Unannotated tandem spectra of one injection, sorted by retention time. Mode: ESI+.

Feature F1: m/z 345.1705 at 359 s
98.1024	22
99.1046	73
111.1184	55
135.0033	44
158.9669	84
164.0804	52
212.1503	46
244.1628	100
246.1402	68
261.7945	36
298.1920	9
302.2176	55
325.2495	20
328.2444	80
343.2196	42

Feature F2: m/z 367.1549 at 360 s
136.0714	13
167.9448	3
179.0654	10
198.9664	10
227.1284	15
268.0038	14
304.8775	9
307.2607	11
345.1395	18
365.1259	26
365.2007	12
365.2281	12
367.1501	100

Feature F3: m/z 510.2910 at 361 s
177.0884	70
178.0933	6
207.0975	90
208.0983	13
223.1300	4
227.1270	4
237.1061	7
239.1233	6
253.1399	16
254.1430	6
283.1495	100
284.1523	16
301.1625	8
313.1705	6
359.2018	40
360.2099	16
377.2153	10
448.8840	4

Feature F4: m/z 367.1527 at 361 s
117.0954	19
131.0883	20
180.9627	15
195.0800	13
200.0569	9
259.8235	20
323.3193	15
324.1289	8
333.2338	9
343.1536	12
363.2288	16
365.1375	100
365.1782	20
367.1535	50

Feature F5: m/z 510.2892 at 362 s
112.1087	8
154.1175	10
177.0898	99
178.0886	14
187.1565	8
207.0980	69
208.0985	9
209.1091	10
253.1375	29
283.1554	100
284.1530	17
321.1960	7
329.1872	10
337.2067	8
359.2029	58
408.0315	8
426.1161	8
447.9225	9

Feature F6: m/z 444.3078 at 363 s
255.1305	4
277.2213	4
299.1606	19
300.1606	6
399.2524	100
400.2491	17
401.2606	6

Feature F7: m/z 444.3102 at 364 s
98.9827	12
101.0966	7
148.9853	4
163.1105	5
164.9762	6
199.0728	19
203.1304	4
238.9728	7
254.1001	5
299.1707	8
361.1301	6
389.1973	6
399.2483	100
400.2559	34
401.7881	5
402.9311	4
406.9688	5

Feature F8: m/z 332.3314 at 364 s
91.0692	16
92.0654	3
201.1069	15
232.9013	8
240.2306	4
240.2716	33
255.2262	13
273.9987	14
277.2016	9
312.2588	13
315.7650	12
332.3268	100

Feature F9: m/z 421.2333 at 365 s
203.0429	15
221.0483	15
226.8620	14
234.0102	19
265.0776	11
267.2744	15
296.1319	13
314.7434	8
319.8332	14
323.9759	15
337.2461	17
362.7245	5
362.8370	4
401.3113	12
421.2288	100

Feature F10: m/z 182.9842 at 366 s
98.9664	22
113.9633	23
141.9561	100
143.9549	39
159.9680	21

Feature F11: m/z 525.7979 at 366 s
177.0861	100
178.0920	14
207.0990	47
237.1272	17
253.1352	15
280.1985	14
283.1495	37
284.1732	19
301.1483	17
313.1584	13
320.2469	16
347.1928	15
359.2057	41
392.8122	15
449.2887	23
469.2139	13
523.5229	17
523.5890	13

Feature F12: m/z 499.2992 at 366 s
175.0921	22
177.0972	17
187.0193	27
212.0197	15
224.0902	15
228.1178	15
238.9899	15
249.0246	21
268.0496	20
270.0445	13
286.0563	100
287.0539	29
341.9164	12
427.3005	15
454.2423	87
455.2476	56
456.2454	41
461.3063	15

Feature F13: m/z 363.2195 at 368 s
99.1126	100
104.9990	93
113.1323	43
136.9199	59
146.0211	51
151.0978	67
177.0224	61
195.0336	84
196.0037	39
241.1086	50
241.2168	64
242.1924	34
248.9735	35
301.1287	37
309.3017	69
327.0576	36
345.2123	54
361.2284	95

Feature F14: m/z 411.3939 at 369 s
107.0824	25
219.8414	5
238.9200	29
272.2692	4
287.2798	22
297.1384	24
297.1973	17
349.2499	17
353.2537	22
355.1839	21
374.0818	20
387.1609	24
391.2012	31
392.2744	5
393.2939	26
395.1259	26
409.2975	18
411.3905	100

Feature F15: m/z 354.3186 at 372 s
99.0603	35
127.1177	17
129.0763	40
196.8872	25
239.1239	30
251.2694	20
254.0620	14
257.1465	37
283.1424	100
294.8840	15
303.1753	24
308.1666	28
313.2716	34
332.3098	25
333.2927	24
339.2076	39
349.3156	20
354.3140	76

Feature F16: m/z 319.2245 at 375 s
119.0688	11
231.0775	11
238.8903	7
259.0578	2
275.1009	15
275.1507	14
282.2298	11
295.9461	6
319.2292	100

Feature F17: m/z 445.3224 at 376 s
99.0418	12
117.0922	100
145.9613	13
175.1328	48
233.1720	12
234.0426	16
239.0004	10
284.1644	17
305.2169	10
315.1251	12
337.2375	19
349.2583	17
361.0520	13
369.1384	17
389.1563	10
399.1676	11
411.2680	15
425.3106	11

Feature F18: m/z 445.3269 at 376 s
98.9221	22
117.0895	48
123.1175	23
133.0773	20
175.1316	100
208.9670	15
231.1577	14
233.1772	63
245.7401	14
280.9667	19
300.2737	15
329.1797	16
349.2646	14
362.8470	17
369.1396	17
386.8988	19
397.1230	23
443.2835	15

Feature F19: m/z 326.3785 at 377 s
100.0801	14
131.0505	9
149.1309	10
186.2195	12
191.1739	8
241.1553	8
262.8945	7
286.2766	11
326.3748	100

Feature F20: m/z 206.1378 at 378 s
95.0859	27
206.1365	100

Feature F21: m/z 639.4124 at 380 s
89.0631	46
93.0703	32
127.1501	38
135.1144	38
157.0909	33
163.1151	47
177.1170	36
303.1353	34
344.2253	70
407.2042	48
419.2334	33
451.1406	33
472.2824	41
542.3364	33
553.2870	47
562.8636	38
595.3910	37
636.8986	100

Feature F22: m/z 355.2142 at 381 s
85.0978	6
107.0714	100
109.0798	5
113.0587	7
115.0769	7
187.0293	7
195.2017	8
247.2446	5
275.2574	23
278.2817	4
292.2741	5
331.2962	11
333.3071	6
344.8501	5
345.2227	6
353.2283	6
353.2966	7
355.2152	5

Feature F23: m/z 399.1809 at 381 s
89.0618	25
101.0882	21
109.0982	14
137.1320	18
144.0113	20
199.0346	19
211.0730	17
213.9747	17
225.0167	18
226.0855	24
279.2284	16
300.0214	18
317.0957	19
355.2198	14
355.2519	20
368.9882	19
384.2767	18
399.1804	100

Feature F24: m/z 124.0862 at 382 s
123.0904	14
123.9596	23
124.0868	100
124.1605	5

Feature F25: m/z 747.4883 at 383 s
235.1758	18
263.2024	26
323.1884	29
351.0019	24
356.7526	21
383.0136	18
385.1741	21
385.2394	100
386.2405	63
427.2527	38
447.0827	20
482.8066	31
491.2800	19
610.2100	26
660.5794	27
673.9739	23
686.0643	19
743.4583	20

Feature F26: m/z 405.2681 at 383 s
81.0670	8
87.0263	12
97.0651	55
102.9857	10
127.0222	19
129.0379	19
147.0454	11
165.0203	10
183.0442	12
208.0264	9
237.0822	10
241.2364	9
327.2662	11
341.2454	13
347.2218	20
369.2578	18
387.2560	100
388.2574	21

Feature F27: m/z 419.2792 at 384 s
105.0142	3
118.0949	6
139.0728	4
162.0269	4
209.1093	4
227.0762	4
244.1394	5
284.2853	2
300.9171	4
313.2070	3
333.2300	3
355.2144	4
361.0356	3
373.9096	3
374.8827	4
377.1760	5
380.2357	3
419.2766	100

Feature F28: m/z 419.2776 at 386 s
81.0668	3
206.9889	3
213.2292	4
260.9253	6
287.0876	3
320.2896	7
329.1955	3
333.1719	4
336.8614	5
341.2619	23
347.9897	5
359.2034	3
376.1644	3
385.2174	3
385.2866	4
388.0285	5
402.2624	5
419.2758	100

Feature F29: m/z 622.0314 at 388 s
137.1340	5
207.1005	5
243.9483	7
265.1714	5
285.9559	5
314.1967	6
321.2404	30
331.9542	10
355.0623	5
393.9734	8
411.2177	6
411.9768	7
455.9830	9
475.9890	10
540.0089	6
597.3408	5
610.8975	5
622.0281	100

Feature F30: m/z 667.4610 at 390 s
128.9937	17
231.0621	14
243.1473	11
264.1946	11
291.1278	13
312.1707	19
313.1793	16
314.1822	14
321.2355	28
361.2360	14
366.2074	35
367.2247	12
369.2057	100
370.2150	38
371.1924	12
455.3085	11
485.2172	17
663.9211	16

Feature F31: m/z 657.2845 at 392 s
268.0433	11
286.0539	39
287.0587	7
454.2402	100
455.2434	25
456.2347	9

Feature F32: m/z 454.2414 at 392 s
173.0343	5
178.1029	6
178.9099	6
191.1743	5
194.9646	6
212.0240	6
213.0390	7
257.1450	6
268.0438	26
269.0392	8
286.0517	32
287.0599	16
288.0550	6
337.2024	6
372.9815	7
392.1816	7
430.1933	7
454.2401	100

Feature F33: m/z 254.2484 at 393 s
95.0871	44
97.0649	29
100.0716	33
111.1187	39
114.1036	31
123.1157	96
124.0848	33
125.0965	38
135.1138	44
139.1131	35
142.1253	33
153.1610	50
163.1427	53
173.1411	31
197.1858	29
219.2073	100
229.8560	30
237.2235	86

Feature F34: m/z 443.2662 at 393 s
89.0576	6
133.0833	6
151.0680	5
195.1181	16
200.0547	7
201.0540	5
203.0776	6
224.9319	6
242.2131	5
257.2120	8
261.9626	6
264.9946	4
363.3073	100
363.4121	5
364.3142	22
399.2507	5
406.3218	5
420.2802	6

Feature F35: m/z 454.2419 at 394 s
142.8957	34
187.0349	25
216.1351	39
230.0746	36
251.0218	38
270.0403	24
286.0550	100
287.0583	33
307.2000	27
355.2185	33
389.7929	36
397.3065	25
401.1854	34
410.1912	31
411.2178	25
431.1909	28
436.2333	27
454.2404	84

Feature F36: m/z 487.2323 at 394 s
85.0987	79
133.0811	54
177.0905	56
222.9719	66
227.0939	53
296.9515	82
307.2563	61
312.0125	56
320.8188	57
365.1587	52
374.3008	58
407.3445	74
408.2757	55
408.3421	100
424.1767	55
441.2831	54
442.1961	53
485.1254	72

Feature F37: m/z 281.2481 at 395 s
95.0858	38
98.0680	29
111.0979	40
123.1241	36
129.0895	29
134.1087	30
139.1105	29
141.1216	35
171.1393	28
179.1445	66
181.1390	31
209.1339	38
240.2754	26
245.2248	41
253.2544	100
254.2527	33
254.9235	45
281.2515	62

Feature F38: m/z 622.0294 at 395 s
117.0835	5
117.0989	6
163.1431	4
201.0285	5
228.1215	5
290.9231	4
311.9527	6
321.2401	82
322.2416	14
323.2452	4
332.9312	4
393.9701	9
496.0127	4
540.0253	4
560.0012	4
619.4169	6
620.4460	4
622.0287	100

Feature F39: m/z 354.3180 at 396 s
97.0437	34
113.0772	30
137.1367	28
165.0024	21
183.1696	25
210.1187	29
250.0178	18
291.2681	19
302.9290	35
308.1691	20
313.2906	26
314.2229	19
331.3013	100
332.3033	24
349.3114	22
352.2025	21
352.2638	23
352.3626	18

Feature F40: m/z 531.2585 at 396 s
136.1163	4
137.0631	5
141.0888	5
151.0643	4
153.1319	5
175.1318	4
177.1264	4
219.0935	6
263.1673	4
287.1698	4
399.2251	6
407.2618	5
411.7093	4
413.3094	5
451.2928	6
452.3864	9
493.2096	5
531.2583	100

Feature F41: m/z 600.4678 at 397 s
115.0733	22
179.9975	21
213.2240	21
215.1394	26
268.2049	24
269.9189	23
281.2405	21
301.2839	21
313.1694	23
321.2366	30
344.1432	18
389.1971	20
406.8672	19
419.2234	25
473.3427	24
583.4351	35
585.3827	23
600.4730	100

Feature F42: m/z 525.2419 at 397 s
140.0674	24
159.0531	21
199.1451	19
207.0527	16
225.1465	18
228.1285	18
287.1767	15
315.0792	19
327.2003	17
331.2091	18
331.2426	19
444.2788	19
445.2845	30
446.2826	18
483.0554	22
503.2967	21
509.3652	15
525.2418	100

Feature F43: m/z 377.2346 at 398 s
89.0620	27
96.0928	29
104.9999	31
113.1309	28
119.0157	96
191.0367	49
265.2372	15
291.1938	19
292.7932	19
312.0853	15
314.9076	14
330.2097	31
343.2178	40
345.2136	19
355.2228	21
359.2538	21
375.2899	16
377.2396	100

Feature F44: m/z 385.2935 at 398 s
121.1036	3
138.0486	2
143.0757	3
195.9751	3
221.1473	3
248.9836	2
281.2214	2
283.0263	2
308.2148	3
325.2674	2
329.0426	2
343.2104	2
361.2262	5
367.3289	3
377.2407	2
383.2685	2
383.3269	3
385.2924	100

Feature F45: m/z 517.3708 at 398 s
117.0928	9
144.9849	6
151.0776	7
175.1355	6
175.1582	7
207.1558	6
221.1619	7
226.9819	5
239.1651	5
319.1139	5
321.9249	5
341.2163	8
343.2278	4
349.1284	8
371.1501	4
497.5204	8
499.3647	5
517.3725	100

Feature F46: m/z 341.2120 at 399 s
77.0181	17
115.0975	19
156.9737	22
225.1027	16
263.0110	15
263.1841	8
272.1158	3
282.2086	18
289.2555	7
296.1979	14
302.0431	11
339.2517	13
341.2078	100

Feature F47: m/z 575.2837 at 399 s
113.0587	4
135.1027	5
174.1129	4
177.1112	5
184.1729	3
204.0623	3
239.0818	7
309.1304	4
321.2389	7
353.2637	4
377.2128	3
428.2969	4
443.8177	4
455.3301	15
496.4087	6
496.9976	3
573.3248	3
575.2852	100

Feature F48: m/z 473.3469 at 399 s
116.0760	17
117.0980	15
174.1369	14
181.1190	17
229.1811	12
235.1714	26
270.0068	13
291.2202	13
301.1413	17
349.1816	13
367.1835	15
395.0150	21
413.3083	12
429.1854	14
452.1702	12
471.3247	13
471.4424	14
473.3435	100

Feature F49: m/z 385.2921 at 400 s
199.0720	6
217.0804	7
246.9427	10
299.2585	12
303.2053	8
314.2168	8
341.2554	10
343.2061	13
343.2604	9
344.0746	21
351.0383	5
351.3174	6
366.2318	6
369.2795	5
383.2154	16
383.2617	8
383.3231	14
385.2891	100

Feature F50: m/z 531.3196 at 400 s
117.0908	9
133.0843	13
136.0923	11
177.1075	8
243.1398	10
257.2435	12
276.2351	12
283.1643	26
289.2114	9
291.2047	7
343.1279	9
363.3123	10
451.3644	100
452.3522	9
452.3866	7
453.3659	8
479.2136	7
495.1577	8

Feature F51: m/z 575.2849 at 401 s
80.9503	11
128.0729	12
133.0932	11
167.0558	11
177.1131	16
224.9943	11
256.9813	12
281.1990	21
319.1922	12
319.2212	28
321.2321	17
327.2154	11
387.1125	12
495.3852	56
496.4047	20
572.2703	10
572.8613	12
575.2817	100

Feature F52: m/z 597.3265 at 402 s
80.9485	11
111.0435	9
197.1144	7
307.2069	7
321.2496	7
335.9996	7
337.2319	17
338.2365	19
339.2208	9
395.1447	6
415.2891	6
421.1470	6
482.0487	7
517.3712	100
518.3758	39
518.4285	6
536.9951	8
569.1499	6

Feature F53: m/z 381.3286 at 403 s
113.1338	20
143.0109	14
202.1676	14
203.0303	27
243.9640	17
255.1619	11
259.1546	14
279.2274	16
293.1182	11
299.0738	10
312.2151	17
361.3213	15
362.3069	13
365.2431	14
379.1696	14
379.2517	14
381.3267	100

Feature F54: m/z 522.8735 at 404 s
117.0900	27
149.0503	36
164.0920	38
175.1321	100
178.0748	38
228.1194	50
273.6945	56
281.2107	62
291.2261	28
331.2041	35
354.1344	49
359.3131	25
372.8714	53
397.1804	37
417.2368	28
481.0789	31
499.3348	36
521.3413	90

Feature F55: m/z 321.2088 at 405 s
85.1013	8
99.1152	5
135.0095	100
137.0091	5
144.0463	6
153.0207	58
154.0218	5
155.0228	7
239.1293	5
281.2104	7
285.2408	4

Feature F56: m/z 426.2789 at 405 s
110.9871	12
112.0745	17
114.0882	23
167.0535	12
220.0271	12
221.0780	15
235.1956	17
242.9917	10
256.1774	14
266.7709	10
271.1526	15
313.1833	15
326.0634	12
366.1928	16
372.0962	11
403.2435	15
405.1360	10
426.2823	100

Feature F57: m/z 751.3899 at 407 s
133.0887	6
175.1345	7
255.0676	6
304.8080	5
376.3127	8
377.3421	4
401.2382	6
428.2321	4
433.2149	5
452.9810	5
454.2756	5
586.4503	5
631.4349	10
639.4097	5
647.4296	5
651.4448	11
671.4863	10
751.3886	100

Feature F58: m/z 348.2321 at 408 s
91.0174	14
111.1155	34
119.0899	100
148.1241	25
201.1272	24
234.0210	19
244.7618	17
265.2094	14
279.1029	22
282.8194	30
303.1422	32
303.2856	22
312.8012	21
313.2458	22

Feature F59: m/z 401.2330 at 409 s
100.0743	5
147.0494	8
175.0364	8
229.1600	6
264.2696	7
265.2510	6
272.1144	3
311.2077	4
313.1602	3
328.2863	5
329.1491	6
329.1741	9
340.1630	4
378.1384	6
383.3152	4
399.2247	15
399.3155	10
401.2305	100

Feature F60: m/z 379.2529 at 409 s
98.9603	22
103.0236	39
120.9960	35
146.0936	25
147.1103	13
175.0428	100
185.0468	14
192.0304	18
193.0664	19
193.0855	18
210.8789	18
221.0730	13
264.2421	17
282.2291	17
360.2481	16
361.2542	17
377.2269	17
377.2606	17

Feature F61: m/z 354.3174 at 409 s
120.0871	17
148.0390	25
163.1532	20
233.1809	26
247.0886	20
254.1806	22
264.2547	21
266.1439	16
266.2134	17
267.2500	19
313.2964	16
317.1324	17
331.3027	100
332.2968	17
335.2846	25
336.3247	22
352.3517	18
354.3197	94

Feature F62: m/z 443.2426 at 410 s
115.0396	9
165.0853	6
181.0649	10
184.2114	6
217.0087	4
259.0587	7
269.0784	5
304.6874	3
345.1393	6
377.8500	7
385.1998	7
385.2316	4
385.2721	6
401.1992	8
405.2489	6
441.2184	9
441.3086	4
443.2442	100

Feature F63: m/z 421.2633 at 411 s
145.0365	14
174.0730	13
175.0408	38
177.0232	20
187.0202	16
193.0553	16
199.0383	13
217.0477	23
276.1608	13
361.2420	100
363.2381	13
388.3165	13
398.2274	13
402.3130	13
403.2544	30
405.3098	15
419.3025	19
419.3826	19

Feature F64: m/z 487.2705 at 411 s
101.0588	25
107.0471	17
111.0824	19
113.0699	18
121.0259	15
133.0993	61
179.1041	68
199.1859	18
213.0738	17
301.9079	24
394.1362	12
424.1866	15
434.2932	18
435.0227	15
458.6731	15
469.3347	13
485.2953	12
487.2745	100

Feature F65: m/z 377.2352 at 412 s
102.9845	31
119.0171	85
120.0103	8
120.9969	63
121.9914	10
139.0059	100
158.9566	6
191.0355	62
192.0385	8
193.0386	6
195.0958	8
209.0506	28
239.1331	7
307.1897	44
308.1714	6
329.2869	7
333.2490	13
334.1065	7

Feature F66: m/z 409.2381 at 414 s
82.0255	18
110.9738	24
169.0281	26
184.0739	34
221.9731	16
264.2711	14
265.2776	15
279.2000	21
303.1446	19
304.1831	14
312.1666	32
313.1762	26
329.2354	14
369.0199	21
370.1944	15
399.3496	21
407.3137	27
409.2424	100

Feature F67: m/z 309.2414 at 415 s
95.0110	41
121.0009	34
121.1008	44
141.0895	31
153.1569	40
171.1712	44
205.2152	30
229.1219	43
249.0938	40
255.8693	28
266.3142	40
267.1656	100
285.1852	37
293.2472	37
303.1769	51
304.1840	35
307.2271	47
307.2461	37

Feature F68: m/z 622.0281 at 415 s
121.1008	5
245.9356	5
283.2186	5
287.9543	7
289.9434	5
291.0056	5
323.1929	5
332.9683	5
337.2298	14
344.2161	5
351.9725	8
393.9723	10
498.1833	5
558.0222	7
585.4072	6
619.4410	44
620.4335	19
622.0297	100

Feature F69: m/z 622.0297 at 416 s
145.1309	6
207.0983	7
217.1518	6
233.1750	10
253.1434	7
280.1549	7
294.8986	8
332.9627	7
353.9545	6
367.2260	11
376.2108	6
393.9776	7
415.2188	6
435.9654	7
599.3269	6
619.4380	30
620.4403	20
622.0281	100

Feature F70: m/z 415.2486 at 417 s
120.9954	57
124.1148	31
157.0335	26
162.9089	40
168.0993	31
175.0346	20
184.0699	100
218.0267	25
263.1947	22
325.1894	19
337.1615	29
357.0663	25
357.2059	69
358.2065	32
381.2359	9
395.2303	19
413.2192	32
413.3088	37

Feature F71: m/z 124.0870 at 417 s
115.9613	14
124.0867	100

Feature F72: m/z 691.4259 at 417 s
282.2634	9
297.3013	8
314.3372	10
315.1696	11
347.2371	12
357.2065	100
358.2054	8
359.2163	13
360.2261	12
383.8149	9
404.1941	10
407.2966	8
415.2085	24
431.2608	9
581.9710	9
648.1164	11
657.7768	9
691.4339	9

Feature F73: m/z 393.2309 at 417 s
102.9852	40
103.9875	7
120.9934	54
135.0107	100
153.0271	9
162.0371	14
185.0880	9
193.0164	24
207.0295	55
207.0943	23
209.0382	10
225.0460	35
283.1531	12
289.1821	19
307.2017	10
349.9676	11
357.1975	13
377.3398	7

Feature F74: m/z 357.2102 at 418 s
102.0459	11
209.1940	2
215.1814	8
283.0078	5
283.1211	8
295.0735	6
303.1596	9
311.2304	9
313.2875	7
315.2112	9
315.9922	2
321.2879	7
332.2969	12
334.2985	4
339.2602	6
355.2853	14
355.3185	15
357.2068	100

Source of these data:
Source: Homo sapiens
Mass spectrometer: maXis
This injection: clinical group: severe dental caries; extract: methanol-water (4:1); method: C18 reverse phase, ESI positive, maXis; material: saliva; dentition stage: Mixed
Title: Children Saliva
